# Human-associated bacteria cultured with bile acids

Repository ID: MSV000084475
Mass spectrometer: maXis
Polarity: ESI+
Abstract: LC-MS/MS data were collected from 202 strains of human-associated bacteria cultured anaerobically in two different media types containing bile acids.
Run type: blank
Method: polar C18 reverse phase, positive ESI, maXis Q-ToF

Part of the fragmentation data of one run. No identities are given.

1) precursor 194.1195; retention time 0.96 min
```
    mz[76.9273]=8
    mz[77.0368]=13
    mz[84.9557]=7
    mz[88.0135]=8
    mz[94.0281]=9
    mz[102.0538]=10
    mz[107.0510]=69
    mz[113.9623]=9
    mz[129.0201]=14
    mz[135.0433]=100
    mz[136.0452]=10
    mz[136.9289]=11
    mz[142.9677]=12
    mz[145.9503]=11
    mz[147.0356]=9
    mz[150.0555]=10
    mz[153.1289]=8
    mz[156.9707]=7
    mz[163.0249]=7
    mz[176.1051]=8
    mz[188.9222]=15
    mz[194.1160]=16
```

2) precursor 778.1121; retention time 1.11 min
```
    mz[157.0469]=8
    mz[157.0844]=100
    mz[158.0880]=11
    mz[312.8705]=4
    mz[388.7256]=5
    mz[395.0881]=5
    mz[415.0578]=5
    mz[430.9014]=5
    mz[486.9175]=6
    mz[494.8460]=4
    mz[498.7107]=5
    mz[502.6765]=6
    mz[507.8197]=6
    mz[540.0188]=8
    mz[566.9235]=4
    mz[580.6514]=5
    mz[606.7643]=9
    mz[619.7496]=6
    mz[659.9947]=5
    mz[705.9667]=10
    mz[706.0599]=5
    mz[739.9759]=5
```

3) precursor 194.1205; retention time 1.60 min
```
    mz[79.0520]=14
    mz[102.9456]=7
    mz[107.0486]=32
    mz[108.9099]=5
    mz[111.9541]=3
    mz[117.9652]=4
    mz[135.0444]=100
    mz[135.9456]=6
    mz[148.0444]=5
    mz[168.9204]=7
    mz[170.9142]=12
```

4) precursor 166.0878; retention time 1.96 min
```
    mz[84.9583]=100
    mz[85.9612]=6
    mz[90.9041]=12
    mz[98.0596]=13
    mz[100.9297]=6
    mz[102.9713]=16
    mz[103.0556]=11
    mz[107.0528]=6
    mz[108.9126]=10
    mz[108.9604]=9
    mz[120.0796]=28
    mz[122.0196]=12
    mz[139.1287]=9
    mz[149.0798]=10
    mz[164.0856]=14
```

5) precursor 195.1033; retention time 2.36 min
```
    mz[81.0714]=6
    mz[82.9345]=7
    mz[85.0802]=8
    mz[89.9062]=8
    mz[107.0505]=45
    mz[108.0520]=4
    mz[109.1035]=7
    mz[116.9622]=8
    mz[118.9873]=6
    mz[127.0844]=8
    mz[131.9188]=5
    mz[135.0431]=100
    mz[136.0465]=15
    mz[136.9334]=7
    mz[140.9090]=6
    mz[141.0713]=11
    mz[154.0843]=5
    mz[167.0550]=6
    mz[182.9082]=7
```

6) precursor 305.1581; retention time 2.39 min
```
    mz[80.0485]=6
    mz[84.9602]=14
    mz[98.9886]=8
    mz[112.9991]=6
    mz[160.9757]=11
    mz[168.0943]=5
    mz[170.9053]=8
    mz[175.0738]=7
    mz[182.9748]=8
    mz[200.9375]=6
    mz[210.9870]=7
    mz[211.0898]=7
    mz[213.9718]=8
    mz[217.0361]=7
    mz[218.1503]=5
    mz[231.0205]=10
    mz[237.1095]=6
    mz[238.8932]=6
    mz[246.1759]=8
    mz[248.9685]=6
    mz[303.1260]=9
    mz[305.1576]=100
```

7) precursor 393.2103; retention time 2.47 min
```
    mz[111.0118]=8
    mz[115.9643]=9
    mz[118.9807]=9
    mz[133.0612]=9
    mz[192.8809]=9
    mz[208.8754]=10
    mz[226.8587]=9
    mz[235.1256]=10
    mz[248.8967]=9
    mz[256.9895]=9
    mz[274.0255]=10
    mz[275.8939]=9
    mz[278.0332]=9
    mz[280.9797]=9
    mz[287.0992]=9
    mz[294.9839]=11
    mz[300.9810]=11
    mz[314.8858]=8
    mz[318.9114]=11
    mz[337.1997]=10
    mz[366.8665]=10
    mz[393.2115]=100
```

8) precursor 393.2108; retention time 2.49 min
```
    mz[88.9518]=11
    mz[98.9805]=15
    mz[100.9701]=10
    mz[120.9820]=13
    mz[157.0183]=11
    mz[165.0585]=9
    mz[192.9192]=8
    mz[193.0393]=9
    mz[201.0459]=10
    mz[205.0406]=10
    mz[211.9491]=13
    mz[218.9160]=11
    mz[232.0984]=11
    mz[232.9068]=11
    mz[234.8627]=11
    mz[235.1160]=9
    mz[264.8874]=12
    mz[272.9106]=14
    mz[296.0020]=13
    mz[323.8671]=10
    mz[337.2036]=9
    mz[393.2083]=100
```

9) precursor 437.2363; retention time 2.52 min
```
    mz[101.9435]=8
    mz[140.0676]=8
    mz[152.9353]=8
    mz[157.0776]=7
    mz[158.9943]=8
    mz[171.9640]=8
    mz[187.0703]=7
    mz[192.9400]=9
    mz[194.0673]=10
    mz[204.9942]=11
    mz[206.9414]=8
    mz[224.9079]=8
    mz[270.9971]=9
    mz[331.8422]=8
    mz[345.9574]=9
    mz[368.7996]=11
    mz[370.8721]=10
    mz[372.2415]=9
    mz[378.8303]=7
    mz[378.8696]=7
    mz[429.7724]=9
    mz[437.2317]=100
```

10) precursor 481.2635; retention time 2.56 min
```
    mz[129.9914]=13
    mz[136.0406]=12
    mz[139.0100]=10
    mz[208.0453]=12
    mz[215.8588]=15
    mz[227.1026]=10
    mz[232.9219]=11
    mz[243.0269]=11
    mz[254.0690]=13
    mz[255.9248]=11
    mz[263.9681]=11
    mz[278.9598]=11
    mz[286.8658]=10
    mz[289.0661]=11
    mz[303.1835]=10
    mz[314.8817]=16
    mz[329.7444]=10
    mz[334.8591]=12
    mz[340.8617]=9
    mz[351.8084]=16
    mz[353.0236]=18
    mz[481.2622]=100
```

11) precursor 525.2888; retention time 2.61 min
```
    mz[84.9545]=11
    mz[97.9631]=10
    mz[192.0541]=18
    mz[215.9942]=11
    mz[217.1342]=13
    mz[228.0884]=11
    mz[233.9297]=15
    mz[272.8652]=14
    mz[297.8763]=12
    mz[304.3504]=11
    mz[309.0442]=12
    mz[317.0958]=12
    mz[322.8571]=11
    mz[344.8809]=16
    mz[355.9748]=12
    mz[368.8293]=17
    mz[378.8696]=14
    mz[397.8918]=10
    mz[401.9228]=15
    mz[480.2506]=12
    mz[480.3028]=13
    mz[525.2836]=100
```

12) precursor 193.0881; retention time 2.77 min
```
    mz[79.0543]=17
    mz[90.9695]=5
    mz[94.0692]=6
    mz[98.9562]=9
    mz[107.0485]=50
    mz[108.9156]=10
    mz[114.9135]=8
    mz[116.9608]=11
    mz[124.1137]=8
    mz[133.0649]=5
    mz[135.0424]=100
    mz[148.0744]=9
    mz[161.0107]=8
    mz[162.9662]=6
    mz[175.1322]=5
    mz[186.9368]=6
```

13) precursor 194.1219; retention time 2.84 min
```
    mz[77.0378]=7
    mz[81.9415]=10
    mz[83.9313]=13
    mz[84.9486]=6
    mz[97.0080]=7
    mz[107.0487]=100
    mz[114.9139]=4
    mz[122.0716]=8
    mz[122.1075]=9
    mz[134.9399]=6
    mz[135.0436]=88
    mz[136.0459]=7
    mz[136.9303]=5
    mz[137.0988]=8
    mz[149.0552]=6
    mz[150.0702]=7
    mz[168.9245]=10
    mz[168.9509]=7
    mz[174.1204]=4
    mz[177.0894]=4
    mz[186.0449]=7
    mz[187.0434]=9
```

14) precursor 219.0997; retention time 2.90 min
```
    mz[94.9806]=36
    mz[102.0925]=100
    mz[106.0872]=40
    mz[112.9857]=51
    mz[117.9526]=35
    mz[132.9921]=37
    mz[134.0951]=40
    mz[140.9592]=38
    mz[143.0526]=58
    mz[153.9393]=48
    mz[154.9399]=34
    mz[159.1216]=37
    mz[161.0701]=46
    mz[172.1387]=56
    mz[187.0196]=31
    mz[190.9658]=34
    mz[200.2038]=53
    mz[201.2121]=69
    mz[205.0205]=39
    mz[210.9162]=36
    mz[213.0076]=48
    mz[217.1040]=40
```

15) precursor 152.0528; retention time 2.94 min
```
    mz[75.0253]=76
    mz[90.9042]=100
    mz[93.0681]=68
    mz[94.0634]=65
    mz[102.9408]=73
    mz[107.0576]=94
    mz[111.0878]=45
    mz[115.0081]=81
    mz[115.9464]=73
    mz[122.0725]=58
    mz[122.0957]=73
    mz[125.1095]=53
    mz[133.9521]=53
    mz[134.0101]=42
```

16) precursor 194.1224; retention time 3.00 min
```
    mz[97.9890]=8
    mz[107.0487]=72
    mz[108.0535]=12
    mz[109.9265]=8
    mz[109.9679]=6
    mz[124.9892]=11
    mz[125.0176]=11
    mz[134.0608]=6
    mz[135.0431]=100
    mz[141.9828]=6
    mz[145.0179]=8
    mz[147.9555]=7
    mz[148.8820]=9
    mz[149.1041]=7
    mz[164.0897]=7
    mz[166.0938]=9
    mz[169.0756]=8
    mz[173.0248]=6
    mz[180.9125]=6
    mz[188.9212]=10
    mz[189.1351]=9
    mz[190.9971]=7
```

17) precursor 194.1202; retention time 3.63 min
```
    mz[87.0276]=4
    mz[90.9022]=6
    mz[92.8989]=5
    mz[102.9495]=5
    mz[107.0491]=98
    mz[107.9636]=6
    mz[109.0640]=6
    mz[131.9277]=5
    mz[135.0440]=100
    mz[135.0933]=6
    mz[136.0496]=16
    mz[138.1317]=5
    mz[140.9472]=5
    mz[141.0259]=9
    mz[150.0889]=5
    mz[155.0833]=6
    mz[168.9268]=5
```

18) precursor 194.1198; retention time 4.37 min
```
    mz[85.9400]=5
    mz[95.0502]=5
    mz[107.0490]=62
    mz[112.9919]=6
    mz[129.9312]=6
    mz[135.0432]=100
    mz[136.0454]=10
    mz[137.1313]=6
    mz[149.9646]=5
    mz[157.0179]=5
    mz[157.9627]=4
    mz[168.9233]=5
    mz[170.9162]=5
    mz[174.0441]=3
```

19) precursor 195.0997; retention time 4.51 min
```
    mz[76.9253]=8
    mz[79.0535]=8
    mz[83.0483]=5
    mz[84.9593]=8
    mz[91.0531]=11
    mz[92.9046]=5
    mz[107.0485]=54
    mz[112.9922]=5
    mz[118.0359]=5
    mz[119.0584]=5
    mz[127.0096]=8
    mz[135.0427]=100
    mz[136.0473]=16
    mz[140.9506]=4
    mz[141.1360]=5
    mz[149.9641]=7
    mz[167.0612]=6
    mz[171.0384]=7
```

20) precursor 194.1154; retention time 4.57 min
```
    mz[105.9545]=7
    mz[107.0490]=62
    mz[107.9022]=6
    mz[115.9970]=5
    mz[118.9185]=7
    mz[135.0435]=100
    mz[136.0479]=16
    mz[137.0990]=11
    mz[140.9569]=9
    mz[140.9845]=8
    mz[142.9352]=7
    mz[165.0059]=9
    mz[167.9515]=10
    mz[175.0901]=5
    mz[176.9872]=9
    mz[187.0058]=8
```

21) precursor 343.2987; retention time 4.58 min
```
    mz[95.0851]=9
    mz[98.9912]=11
    mz[120.9604]=13
    mz[156.0941]=12
    mz[157.0157]=9
    mz[176.9368]=9
    mz[183.1734]=11
    mz[184.9060]=12
    mz[208.0120]=14
    mz[213.8286]=12
    mz[240.2312]=100
    mz[241.2377]=26
    mz[258.9583]=17
    mz[263.0533]=9
    mz[265.1108]=12
    mz[266.8964]=11
    mz[276.9716]=13
    mz[285.0644]=11
    mz[289.8281]=13
    mz[295.1148]=14
    mz[317.0192]=13
    mz[324.9021]=9
```

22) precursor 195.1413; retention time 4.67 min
```
    mz[83.0588]=4
    mz[91.0548]=14
    mz[107.0485]=51
    mz[108.0525]=5
    mz[109.9234]=8
    mz[124.1149]=7
    mz[125.0699]=5
    mz[125.0955]=6
    mz[125.9636]=6
    mz[129.0228]=6
    mz[132.9486]=6
    mz[133.1032]=7
    mz[134.9446]=7
    mz[135.0436]=100
    mz[136.0434]=10
    mz[136.9320]=6
    mz[137.0948]=7
    mz[149.0439]=5
    mz[170.9452]=4
    mz[174.9825]=4
    mz[181.0185]=7
    mz[181.0882]=5
```

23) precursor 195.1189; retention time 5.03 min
```
    mz[82.9321]=5
    mz[84.9602]=14
    mz[91.0521]=13
    mz[98.0577]=5
    mz[107.0480]=54
    mz[108.0512]=13
    mz[116.0598]=6
    mz[125.1186]=6
    mz[130.9933]=12
    mz[135.0430]=100
    mz[136.0493]=8
    mz[137.0832]=7
    mz[143.9362]=4
    mz[154.0703]=3
    mz[156.9615]=6
    mz[168.9271]=8
    mz[170.9147]=8
    mz[174.8982]=6
    mz[184.8786]=7
    mz[190.9481]=6
```

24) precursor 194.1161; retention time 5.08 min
```
    mz[82.9342]=7
    mz[90.9023]=7
    mz[105.0049]=13
    mz[107.0477]=39
    mz[107.0854]=5
    mz[113.9390]=6
    mz[116.0029]=6
    mz[132.9246]=7
    mz[134.0662]=8
    mz[134.8911]=7
    mz[135.0424]=100
    mz[136.9334]=7
    mz[138.9482]=9
    mz[138.9636]=8
    mz[140.9542]=7
    mz[149.0692]=5
    mz[150.9383]=9
    mz[168.9274]=6
    mz[188.9230]=8
    mz[194.1184]=22
```

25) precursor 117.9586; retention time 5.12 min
```
    mz[76.9307]=56
    mz[91.0530]=94
    mz[96.9939]=100
    mz[102.0525]=75
```

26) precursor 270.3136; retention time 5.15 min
```
    mz[81.0732]=9
    mz[85.0984]=9
    mz[95.0482]=10
    mz[100.1128]=11
    mz[102.1296]=9
    mz[119.0818]=10
    mz[123.0816]=9
    mz[135.0790]=11
    mz[155.0180]=8
    mz[157.0092]=9
    mz[168.9216]=7
    mz[169.0536]=9
    mz[175.0346]=8
    mz[186.2217]=100
    mz[188.2189]=8
    mz[188.9156]=7
    mz[192.9142]=7
    mz[194.9317]=7
    mz[197.0193]=6
    mz[235.1651]=11
    mz[247.0865]=7
    mz[270.3152]=19
```

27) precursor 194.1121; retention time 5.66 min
```
    mz[95.0467]=8
    mz[95.0709]=8
    mz[105.0691]=8
    mz[107.0484]=52
    mz[119.0370]=7
    mz[121.0286]=6
    mz[135.0435]=100
    mz[136.0371]=8
    mz[136.9220]=7
    mz[149.0471]=7
    mz[151.9426]=6
    mz[154.9708]=10
    mz[170.9199]=12
    mz[188.9225]=7
    mz[194.1141]=14
```

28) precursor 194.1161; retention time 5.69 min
```
    mz[93.0682]=5
    mz[102.9450]=4
    mz[107.0490]=57
    mz[107.0822]=3
    mz[109.9268]=4
    mz[115.9551]=6
    mz[120.0546]=6
    mz[126.9715]=5
    mz[130.0422]=7
    mz[135.0444]=100
    mz[136.0465]=17
    mz[137.0461]=6
    mz[150.9324]=4
    mz[152.9492]=6
    mz[154.0697]=6
    mz[190.9155]=3
```

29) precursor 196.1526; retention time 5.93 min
```
    mz[77.0360]=7
    mz[84.9570]=4
    mz[90.9640]=11
    mz[91.0591]=10
    mz[107.0486]=43
    mz[116.9705]=4
    mz[118.9267]=4
    mz[130.0211]=10
    mz[130.9638]=6
    mz[135.0443]=100
    mz[135.1178]=8
    mz[136.0485]=14
    mz[136.0878]=5
    mz[141.9460]=6
    mz[160.9093]=8
    mz[164.8968]=5
    mz[167.0723]=6
    mz[168.9223]=7
    mz[172.9538]=11
    mz[181.1162]=5
    mz[182.9090]=7
    mz[194.1181]=8
```

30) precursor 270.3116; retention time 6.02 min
```
    mz[81.0716]=35
    mz[84.9602]=52
    mz[97.0459]=35
    mz[100.0195]=30
    mz[100.0787]=50
    mz[113.0994]=48
    mz[114.1281]=30
    mz[147.9978]=39
    mz[158.9321]=37
    mz[162.9604]=32
    mz[168.0862]=40
    mz[184.2153]=42
    mz[186.2191]=100
    mz[187.2334]=54
    mz[189.9252]=43
    mz[195.0484]=45
    mz[205.0075]=52
    mz[213.1378]=47
    mz[231.0709]=44
    mz[241.0036]=36
    mz[254.8755]=46
    mz[268.3041]=35
```

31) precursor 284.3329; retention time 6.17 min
```
    mz[80.9461]=6
    mz[90.8994]=9
    mz[131.9688]=5
    mz[139.0575]=9
    mz[156.8862]=16
    mz[163.1485]=10
    mz[188.0938]=7
    mz[193.8850]=8
    mz[206.8685]=8
    mz[215.0182]=9
    mz[232.8624]=8
    mz[236.9294]=9
    mz[237.1008]=10
    mz[239.8703]=7
    mz[243.1313]=7
    mz[260.9631]=10
    mz[263.9050]=8
    mz[266.9073]=9
    mz[269.1071]=13
    mz[284.3337]=100
```

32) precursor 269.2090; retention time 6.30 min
```
    mz[95.0107]=11
    mz[97.1020]=11
    mz[146.0936]=11
    mz[184.2061]=12
    mz[186.2234]=100
    mz[189.8837]=9
    mz[213.0704]=9
    mz[213.1355]=16
    mz[242.2434]=8
    mz[255.1048]=9
```

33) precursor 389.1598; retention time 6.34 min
```
    mz[91.0530]=33
    mz[132.9827]=7
    mz[140.9729]=6
    mz[211.0259]=53
    mz[212.0307]=10
    mz[229.0374]=31
    mz[229.0713]=5
    mz[230.0360]=13
    mz[231.0340]=7
    mz[247.0446]=100
    mz[248.0475]=15
    mz[249.0453]=5
    mz[269.0531]=5
    mz[280.0568]=5
    mz[287.0555]=50
    mz[288.0562]=25
    mz[289.0570]=8
    mz[305.0652]=31
    mz[306.0757]=7
    mz[323.0778]=48
    mz[324.0809]=10
    mz[325.0612]=6
```

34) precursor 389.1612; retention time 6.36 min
```
    mz[91.0524]=54
    mz[184.8911]=16
    mz[195.0162]=12
    mz[211.0232]=55
    mz[213.0212]=18
    mz[229.0353]=100
    mz[230.0393]=12
    mz[231.0345]=13
    mz[247.0499]=86
    mz[248.0445]=34
    mz[269.0421]=25
    mz[271.0285]=12
    mz[279.1208]=10
    mz[287.0577]=72
    mz[288.0530]=42
    mz[305.0670]=38
    mz[306.0704]=11
    mz[307.0440]=22
    mz[323.0775]=54
    mz[324.0763]=22
    mz[325.0737]=11
    mz[326.0739]=11
```

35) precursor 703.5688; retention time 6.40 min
```
    mz[82.9421]=4
    mz[86.0949]=13
    mz[107.0841]=3
    mz[115.9609]=7
    mz[145.0861]=5
    mz[184.0733]=100
    mz[185.0767]=13
    mz[192.9823]=6
    mz[233.1575]=5
    mz[289.1026]=4
    mz[355.1657]=3
    mz[358.1991]=4
    mz[399.2921]=4
    mz[416.7589]=5
    mz[442.9906]=5
    mz[451.2345]=3
    mz[453.1366]=3
    mz[536.8998]=4
    mz[598.1266]=4
    mz[604.0719]=4
    mz[644.0079]=3
    mz[655.0042]=4
```

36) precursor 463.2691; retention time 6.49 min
```
    mz[127.0387]=5
    mz[178.0139]=5
    mz[198.0832]=6
    mz[215.0882]=4
    mz[220.0701]=5
    mz[225.0396]=10
    mz[275.0021]=3
    mz[301.8094]=5
    mz[312.1195]=5
    mz[359.2157]=11
    mz[369.3139]=4
    mz[386.7543]=4
    mz[460.3364]=6
    mz[461.2607]=5
    mz[463.2707]=100
```

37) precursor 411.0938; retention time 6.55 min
```
    mz[81.0194]=6
    mz[87.0973]=6
    mz[119.0883]=5
    mz[140.9682]=6
    mz[150.0509]=6
    mz[179.0005]=6
    mz[184.0741]=7
    mz[192.8905]=5
    mz[196.9847]=4
    mz[216.9786]=3
    mz[228.8784]=4
    mz[239.0639]=7
    mz[250.8634]=3
    mz[268.9745]=4
    mz[281.1609]=5
    mz[294.9214]=5
    mz[342.9955]=5
    mz[386.6839]=4
    mz[411.0915]=100
```

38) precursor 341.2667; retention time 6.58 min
```
    mz[109.1024]=64
    mz[114.9625]=100
    mz[116.1081]=84
    mz[122.1066]=79
    mz[138.1360]=34
    mz[184.0730]=52
    mz[217.8819]=64
    mz[225.0068]=46
    mz[237.0464]=64
    mz[254.8334]=51
    mz[285.1726]=36
    mz[289.1435]=52
    mz[299.8958]=59
    mz[302.1334]=54
    mz[306.2266]=88
    mz[321.1361]=52
    mz[339.2336]=56
```

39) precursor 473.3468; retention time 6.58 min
```
    mz[80.9466]=8
    mz[126.0007]=4
    mz[138.9042]=3
    mz[160.9174]=4
    mz[166.9047]=3
    mz[168.1757]=4
    mz[181.0333]=2
    mz[188.0116]=4
    mz[204.9065]=3
    mz[212.9797]=4
    mz[240.9793]=3
    mz[287.1527]=3
    mz[300.8141]=3
    mz[347.2518]=4
    mz[358.7845]=3
    mz[369.1352]=2
    mz[371.1676]=3
    mz[416.3224]=4
    mz[427.7223]=2
    mz[459.2743]=6
    mz[471.0730]=3
    mz[473.3495]=100
```

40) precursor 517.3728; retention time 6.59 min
```
    mz[115.9642]=6
    mz[123.0432]=8
    mz[133.9673]=6
    mz[149.0903]=7
    mz[182.8989]=6
    mz[184.8912]=8
    mz[185.0276]=6
    mz[202.8853]=5
    mz[215.0825]=6
    mz[243.0500]=5
    mz[286.0811]=10
    mz[315.2028]=7
    mz[318.7779]=9
    mz[334.9967]=7
    mz[352.1663]=7
    mz[352.2522]=10
    mz[380.2423]=7
    mz[445.2188]=7
    mz[515.3203]=7
    mz[515.3496]=11
    mz[515.4250]=5
    mz[517.3730]=100
```

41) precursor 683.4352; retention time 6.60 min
```
    mz[99.0413]=8
    mz[137.0987]=10
    mz[151.9704]=8
    mz[158.9653]=9
    mz[197.1552]=9
    mz[215.1175]=9
    mz[216.9270]=9
    mz[251.1178]=9
    mz[276.0823]=8
    mz[317.0576]=7
    mz[332.9411]=8
    mz[345.2011]=7
    mz[350.2652]=9
    mz[355.2628]=7
    mz[361.1285]=11
    mz[399.9030]=6
    mz[417.1481]=8
    mz[424.9055]=9
    mz[563.2993]=7
    mz[626.0881]=8
    mz[635.2828]=12
    mz[683.4265]=100
```

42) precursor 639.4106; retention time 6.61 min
```
    mz[80.9471]=5
    mz[95.0099]=6
    mz[163.9064]=8
    mz[182.8986]=5
    mz[212.1631]=6
    mz[226.8745]=5
    mz[250.8366]=6
    mz[256.1434]=6
    mz[284.8194]=5
    mz[309.1753]=6
    mz[324.6713]=10
    mz[337.0036]=6
    mz[355.1663]=8
    mz[366.1379]=9
    mz[417.2099]=7
    mz[453.0436]=7
    mz[485.0809]=9
    mz[527.1506]=8
    mz[536.0646]=9
    mz[636.5948]=6
    mz[637.1290]=8
    mz[639.4067]=100
```

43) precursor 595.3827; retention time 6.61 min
```
    mz[158.9691]=7
    mz[173.0757]=6
    mz[191.1844]=8
    mz[201.0125]=11
    mz[215.0253]=8
    mz[219.1009]=9
    mz[221.0856]=7
    mz[243.1170]=8
    mz[320.9504]=6
    mz[342.8207]=5
    mz[344.9746]=6
    mz[345.3333]=9
    mz[372.2451]=6
    mz[375.2592]=11
    mz[408.8602]=6
    mz[462.2359]=6
    mz[479.1919]=7
    mz[529.7518]=6
    mz[567.1641]=6
    mz[583.6993]=7
    mz[593.4123]=7
    mz[595.3809]=100
```

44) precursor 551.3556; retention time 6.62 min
```
    mz[80.9460]=7
    mz[123.0476]=6
    mz[137.1221]=5
    mz[158.9674]=5
    mz[161.0976]=5
    mz[183.0409]=6
    mz[186.9323]=5
    mz[216.1042]=5
    mz[243.1137]=5
    mz[307.1178]=5
    mz[315.0393]=6
    mz[324.1428]=5
    mz[343.8360]=11
    mz[389.2568]=6
    mz[405.2069]=5
    mz[410.9888]=7
    mz[447.2628]=7
    mz[457.2595]=6
    mz[462.1408]=8
    mz[477.1674]=5
    mz[479.8531]=5
    mz[551.3550]=100
```

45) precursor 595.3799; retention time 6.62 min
```
    mz[111.1079]=8
    mz[149.0476]=7
    mz[176.1132]=8
    mz[178.1266]=8
    mz[184.0752]=7
    mz[200.9474]=8
    mz[209.0879]=10
    mz[215.1288]=7
    mz[229.0740]=10
    mz[285.1746]=10
    mz[299.0653]=9
    mz[320.8922]=9
    mz[343.2219]=9
    mz[344.9868]=7
    mz[365.0695]=10
    mz[370.7659]=7
    mz[453.8473]=7
    mz[476.7714]=8
    mz[491.2528]=7
    mz[519.5007]=7
    mz[532.3277]=7
    mz[595.3829]=100
```

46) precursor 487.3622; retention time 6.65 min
```
    mz[80.9469]=14
    mz[131.0857]=9
    mz[140.0776]=6
    mz[147.9265]=6
    mz[163.1492]=5
    mz[200.2012]=4
    mz[214.0180]=5
    mz[216.9182]=5
    mz[228.2199]=6
    mz[229.1669]=6
    mz[229.2424]=5
    mz[311.2940]=6
    mz[361.1982]=7
    mz[365.7140]=5
    mz[373.7468]=8
    mz[382.1353]=3
    mz[441.6884]=5
    mz[484.4606]=6
    mz[485.3463]=19
    mz[485.4831]=6
    mz[487.3613]=100
```

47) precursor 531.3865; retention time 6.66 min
```
    mz[90.9733]=3
    mz[116.0783]=4
    mz[123.1178]=4
    mz[133.0723]=4
    mz[184.8949]=7
    mz[195.0617]=4
    mz[197.1180]=4
    mz[200.9539]=5
    mz[232.0693]=6
    mz[233.0748]=5
    mz[252.8848]=5
    mz[283.2703]=10
    mz[313.1784]=4
    mz[342.7733]=5
    mz[343.2003]=4
    mz[361.2776]=4
    mz[368.0973]=7
    mz[392.7339]=4
    mz[457.7127]=5
    mz[468.1751]=4
    mz[494.1910]=5
    mz[531.3903]=100
```

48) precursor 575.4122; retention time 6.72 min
```
    mz[90.9768]=2
    mz[115.9622]=2
    mz[131.0688]=2
    mz[133.0997]=2
    mz[180.0585]=2
    mz[201.0497]=2
    mz[217.0230]=2
    mz[285.0417]=2
    mz[301.3423]=2
    mz[301.7847]=2
    mz[314.8979]=2
    mz[328.8480]=2
    mz[342.7707]=2
    mz[346.7898]=2
    mz[349.1342]=2
    mz[377.2457]=3
    mz[407.2695]=2
    mz[438.1987]=2
    mz[514.6899]=2
    mz[532.9094]=3
    mz[573.4413]=2
    mz[575.4127]=100
```

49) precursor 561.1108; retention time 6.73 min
```
    mz[123.0812]=11
    mz[128.9498]=8
    mz[161.0184]=9
    mz[233.9277]=8
    mz[244.0365]=11
    mz[250.0505]=10
    mz[281.8643]=7
    mz[282.0427]=8
    mz[297.1310]=7
    mz[318.8146]=7
    mz[327.3158]=9
    mz[334.8460]=6
    mz[343.2060]=7
    mz[353.1550]=7
    mz[360.0326]=9
    mz[412.9401]=6
    mz[436.6901]=7
    mz[516.3943]=6
    mz[559.1321]=9
    mz[559.3657]=7
    mz[559.5214]=6
    mz[561.1147]=100
```

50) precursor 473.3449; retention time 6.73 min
```
    mz[133.9902]=9
    mz[154.0759]=10
    mz[157.9585]=7
    mz[168.0564]=9
    mz[170.9419]=12
    mz[175.0346]=11
    mz[184.8929]=14
    mz[224.9722]=9
    mz[226.2135]=10
    mz[232.9576]=7
    mz[264.2745]=8
    mz[271.2557]=15
    mz[276.1394]=13
    mz[279.0586]=12
    mz[289.0795]=12
    mz[301.0614]=7
    mz[341.2116]=10
    mz[357.1982]=10
    mz[413.2250]=9
    mz[413.3188]=10
    mz[471.3149]=9
    mz[473.3412]=100
```

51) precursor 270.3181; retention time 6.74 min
```
    mz[82.9420]=4
    mz[95.0854]=5
    mz[100.1095]=4
    mz[102.1247]=6
    mz[150.0366]=3
    mz[162.0356]=3
    mz[166.0518]=4
    mz[177.1064]=4
    mz[179.0833]=4
    mz[186.2195]=27
    mz[188.1244]=3
    mz[188.9924]=2
    mz[195.9297]=4
    mz[200.1181]=4
    mz[212.2389]=3
    mz[241.0965]=3
    mz[254.2432]=5
    mz[270.3173]=100
```

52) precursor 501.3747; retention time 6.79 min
```
    mz[90.9742]=13
    mz[97.0637]=9
    mz[118.9719]=13
    mz[121.0272]=8
    mz[128.9552]=10
    mz[136.9748]=7
    mz[159.1128]=12
    mz[180.1015]=10
    mz[184.8885]=24
    mz[187.1127]=10
    mz[211.1437]=13
    mz[224.8812]=9
    mz[226.9514]=8
    mz[264.2737]=8
    mz[283.2570]=9
    mz[319.1438]=18
    mz[377.1434]=8
    mz[444.3388]=11
    mz[457.2208]=8
    mz[460.9331]=8
    mz[499.3530]=17
    mz[501.3797]=100
```

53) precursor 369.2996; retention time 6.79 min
```
    mz[78.0436]=8
    mz[82.9391]=5
    mz[83.0842]=10
    mz[96.9194]=10
    mz[115.9962]=10
    mz[122.9531]=12
    mz[123.1173]=6
    mz[166.9833]=11
    mz[181.0854]=7
    mz[184.8863]=7
    mz[219.0163]=7
    mz[252.8325]=8
    mz[307.0359]=6
    mz[352.1701]=8
    mz[367.1725]=6
    mz[367.2355]=8
    mz[369.2957]=100
```

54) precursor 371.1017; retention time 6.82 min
```
    mz[91.0559]=19
    mz[149.0446]=28
    mz[169.0326]=13
    mz[223.0638]=11
    mz[250.9682]=12
    mz[265.0327]=8
    mz[266.9972]=64
    mz[268.9769]=26
    mz[269.9876]=8
    mz[281.0511]=14
    mz[285.0119]=100
    mz[286.0095]=16
    mz[287.0089]=17
    mz[299.0651]=22
    mz[303.0190]=10
    mz[333.1461]=8
    mz[355.0636]=23
    mz[356.0723]=9
    mz[368.4290]=14
    mz[369.2609]=25
    mz[369.2940]=58
    mz[369.4381]=11
```

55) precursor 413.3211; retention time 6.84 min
```
    mz[83.0621]=65
    mz[107.0846]=83
    mz[108.9811]=35
    mz[109.1005]=51
    mz[119.0878]=79
    mz[127.1112]=35
    mz[135.0790]=45
    mz[145.0016]=87
    mz[151.1478]=70
    mz[163.9813]=51
    mz[226.0995]=39
    mz[242.0882]=35
    mz[250.1751]=48
    mz[297.1604]=100
    mz[320.8107]=41
    mz[343.2218]=61
    mz[397.4302]=54
```

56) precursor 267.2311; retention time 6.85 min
```
    mz[83.0840]=62
    mz[95.0841]=100
    mz[96.0890]=49
    mz[107.0497]=52
    mz[132.0067]=39
    mz[143.1042]=63
    mz[174.9052]=51
    mz[184.2048]=36
    mz[186.2252]=98
    mz[213.1395]=71
```

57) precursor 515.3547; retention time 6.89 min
```
    mz[81.0302]=6
    mz[88.0721]=6
    mz[127.1145]=7
    mz[205.0480]=6
    mz[221.9644]=8
    mz[237.1514]=6
    mz[242.8451]=6
    mz[262.9313]=6
    mz[264.0066]=6
    mz[283.2610]=23
    mz[284.2703]=8
    mz[295.1364]=8
    mz[321.2820]=8
    mz[357.0309]=6
    mz[373.2189]=9
    mz[375.1590]=8
    mz[423.3294]=9
    mz[435.3974]=6
    mz[437.2111]=8
    mz[438.2055]=13
    mz[512.4932]=9
    mz[515.3557]=100
```

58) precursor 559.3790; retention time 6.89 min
```
    mz[80.9425]=18
    mz[83.0593]=8
    mz[90.9743]=10
    mz[111.0446]=12
    mz[167.0740]=14
    mz[185.9262]=8
    mz[203.0693]=10
    mz[218.9183]=9
    mz[235.1600]=9
    mz[245.2045]=12
    mz[282.9279]=8
    mz[311.2937]=15
    mz[355.2594]=10
    mz[356.8232]=8
    mz[357.7726]=8
    mz[387.1423]=8
    mz[394.3537]=10
    mz[459.2839]=8
    mz[514.3165]=9
    mz[519.2580]=11
    mz[544.3752]=8
    mz[559.3863]=100
```

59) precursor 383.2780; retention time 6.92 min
```
    mz[103.0406]=6
    mz[121.0675]=5
    mz[123.0427]=6
    mz[124.0406]=7
    mz[152.1135]=6
    mz[154.1301]=4
    mz[155.0119]=7
    mz[180.1744]=7
    mz[194.9582]=7
    mz[211.0965]=6
    mz[211.1292]=8
    mz[219.0281]=6
    mz[251.0032]=5
    mz[293.1650]=6
    mz[324.1974]=8
    mz[327.1275]=6
    mz[329.1685]=6
    mz[341.1857]=6
    mz[343.2155]=18
    mz[345.2258]=6
    mz[381.1903]=9
    mz[383.2731]=100
```

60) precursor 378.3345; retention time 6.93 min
```
    mz[85.0615]=7
    mz[109.0452]=10
    mz[179.0428]=6
    mz[184.8913]=12
    mz[189.0621]=10
    mz[193.0838]=5
    mz[214.1333]=8
    mz[223.9650]=10
    mz[231.1206]=7
    mz[264.9198]=8
    mz[321.3161]=7
    mz[332.2750]=8
    mz[336.2002]=5
    mz[378.3334]=100
```
